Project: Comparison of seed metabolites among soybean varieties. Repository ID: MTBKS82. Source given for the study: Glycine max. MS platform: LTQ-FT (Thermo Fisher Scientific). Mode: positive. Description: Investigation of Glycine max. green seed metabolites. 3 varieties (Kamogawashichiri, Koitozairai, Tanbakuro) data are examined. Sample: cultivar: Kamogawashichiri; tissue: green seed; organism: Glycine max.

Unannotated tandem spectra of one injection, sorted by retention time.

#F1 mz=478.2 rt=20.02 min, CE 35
<mz_array>322.1 460.0</mz_array>
<intensity_array>29 100</intensity_array>

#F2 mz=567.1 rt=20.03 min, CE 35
<mz_array>177.1 181.2 203.1 229.1 373.0 419.2 420.3 437.2 548.4 549.1</mz_array>
<intensity_array>51 27 80 35 41 100 28 58 30 22</intensity_array>

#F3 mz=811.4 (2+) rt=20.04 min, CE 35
<mz_array>665.9 666.6 680.1 681.1 723.2 736.6 737.6 788.6 1164.6 1165.7</mz_array>
<intensity_array>12 13 57 10 9 100 19 10 18 11</intensity_array>

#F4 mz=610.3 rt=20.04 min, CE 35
<mz_array>195.1 365.2 368.3 397.3 398.4 436.1 448.3 449.3 577.3 578.3</mz_array>
<intensity_array>16 14 13 100 20 14 97 23 26 10</intensity_array>

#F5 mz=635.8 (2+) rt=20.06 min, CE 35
<mz_array>569.5 574.4 583.2 583.9 899.4 965.4 1034.4 1035.5 1052.5 1053.5</mz_array>
<intensity_array>23 100 52 25 8 11 26 18 24 11</intensity_array>

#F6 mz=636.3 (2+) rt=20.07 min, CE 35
<mz_array>569.4 574.2 574.9 583.1 583.8 965.4 1034.4 1035.4 1052.4 1053.4</mz_array>
<intensity_array>40 100 58 58 46 10 30 21 27 15</intensity_array>

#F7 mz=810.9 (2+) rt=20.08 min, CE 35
<mz_array>666.1 679.8 680.6 723.0 736.6 737.5 788.6 1164.6 1165.6 1221.6</mz_array>
<intensity_array>19 32 30 14 100 25 12 22 14 9</intensity_array>

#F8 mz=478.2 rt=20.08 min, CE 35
<mz_array>193.2 322.1 459.5 460.1 461.2</mz_array>
<intensity_array>3 53 9 100 3</intensity_array>

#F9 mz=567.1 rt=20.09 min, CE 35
<mz_array>177.2 181.2 185.1 203.1 229.1 419.2 420.3 437.3 548.2 549.3</mz_array>
<intensity_array>13 13 15 43 20 100 27 43 20 14</intensity_array>

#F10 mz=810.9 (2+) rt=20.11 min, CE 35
<mz_array>666.1 680.1 681.0 727.8 736.7 737.5 788.1 1164.5 1165.6 1221.6</mz_array>
<intensity_array>19 56 15 9 100 23 15 18 10 10</intensity_array>

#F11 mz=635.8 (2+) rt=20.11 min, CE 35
<mz_array>569.3 574.1 574.9 583.3 584.3 965.6 1034.5 1035.5 1052.4 1053.3</mz_array>
<intensity_array>25 80 41 100 10 10 29 16 36 11</intensity_array>

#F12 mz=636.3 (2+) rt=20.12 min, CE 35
<mz_array>569.1 570.2 573.8 574.4 583.3 584.3 1034.4 1035.5 1052.4 1053.4</mz_array>
<intensity_array>11 9 8 100 89 15 19 11 17 11</intensity_array>

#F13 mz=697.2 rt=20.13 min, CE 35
<mz_array>287.2 288.3 329.1 353.4 517.1 535.0 536.0 651.1</mz_array>
<intensity_array>100 10 5 4 3 66 8 3</intensity_array>

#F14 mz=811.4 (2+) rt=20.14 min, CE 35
<mz_array>666.1 679.9 680.6 723.1 736.6 737.6 788.2 1164.6 1165.6 1221.6</mz_array>
<intensity_array>15 36 29 9 100 21 17 16 10 7</intensity_array>

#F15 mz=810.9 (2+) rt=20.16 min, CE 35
<mz_array>666.2 679.8 680.5 681.1 722.6 736.6 737.6 788.6 1164.6 1165.6</mz_array>
<intensity_array>18 30 24 11 13 100 23 10 20 11</intensity_array>

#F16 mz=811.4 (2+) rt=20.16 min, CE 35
<mz_array>666.0 666.6 680.1 681.1 722.5 736.4 737.1 788.2 1164.6 1165.6</mz_array>
<intensity_array>13 14 94 16 19 100 97 26 28 17</intensity_array>

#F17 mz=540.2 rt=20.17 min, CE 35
<mz_array>209.1 369.3 383.2 387.2 388.1 401.1 419.1 491.5 497.9 509.6</mz_array>
<intensity_array>90 14 22 100 16 17 98 20 13 12</intensity_array>

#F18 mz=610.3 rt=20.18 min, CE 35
<mz_array>195.1 365.3 368.2 396.6 397.3 398.3 436.3 448.2 449.3 577.4</mz_array>
<intensity_array>17 15 13 10 95 22 13 100 26 25</intensity_array>

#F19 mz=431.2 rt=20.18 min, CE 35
<mz_array>205.1 233.1 250.9 269.0 395.3 400.4 409.2 411.2 412.9 413.5</mz_array>
<intensity_array>11 64 34 12 12 9 11 8 100 44</intensity_array>

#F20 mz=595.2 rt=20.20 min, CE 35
<mz_array>287.2 449.0</mz_array>
<intensity_array>100 24</intensity_array>

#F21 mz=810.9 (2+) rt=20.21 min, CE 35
<mz_array>666.2 680.1 681.1 723.1 736.6 737.7 788.1 793.2 1164.6 1165.6</mz_array>
<intensity_array>14 61 17 11 100 21 13 10 16 10</intensity_array>

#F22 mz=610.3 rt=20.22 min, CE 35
<mz_array>195.1 236.3 365.3 368.3 397.3 398.3 436.2 448.3 449.3 577.3</mz_array>
<intensity_array>15 8 10 10 86 25 12 100 21 26</intensity_array>

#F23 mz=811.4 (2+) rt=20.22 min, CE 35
<mz_array>666.1 680.1 680.9 722.7 736.4 737.0 737.6 788.1 1164.5 1165.6</mz_array>
<intensity_array>29 93 17 27 100 85 45 30 31 19</intensity_array>

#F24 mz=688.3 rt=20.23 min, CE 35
<mz_array>355.2 405.1 406.2 422.4 423.0 424.0 513.2 531.2 634.9 652.8</mz_array>
<intensity_array>10 100 18 13 70 9 15 21 13 14</intensity_array>

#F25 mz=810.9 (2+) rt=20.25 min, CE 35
<mz_array>666.1 679.8 680.7 722.7 736.7 737.7 788.1 1065.5 1164.6 1165.6</mz_array>
<intensity_array>18 36 39 20 100 24 18 8 19 13</intensity_array>

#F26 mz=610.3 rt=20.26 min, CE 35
<mz_array>195.0 365.2 368.4 397.3 398.3 436.2 448.3 449.3 577.3 578.4</mz_array>
<intensity_array>16 12 12 93 25 9 100 25 23 10</intensity_array>

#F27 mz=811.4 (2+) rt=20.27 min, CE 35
<mz_array>666.1 680.0 681.0 722.7 736.6 737.6 788.2 1164.6 1165.6 1221.6</mz_array>
<intensity_array>16 46 12 15 100 18 15 18 11 8</intensity_array>

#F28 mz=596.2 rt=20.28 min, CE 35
<mz_array>255.2 287.2 288.1 449.1 450.0</mz_array>
<intensity_array>2 100 14 27 6</intensity_array>

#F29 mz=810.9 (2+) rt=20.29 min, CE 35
<mz_array>665.9 680.1 681.1 722.7 736.4 737.1 788.2 1164.6 1165.5 1221.7</mz_array>
<intensity_array>22 93 19 31 100 89 20 28 18 17</intensity_array>

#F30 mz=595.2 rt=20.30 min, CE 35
<mz_array>287.1 288.3 449.0</mz_array>
<intensity_array>100 4 27</intensity_array>
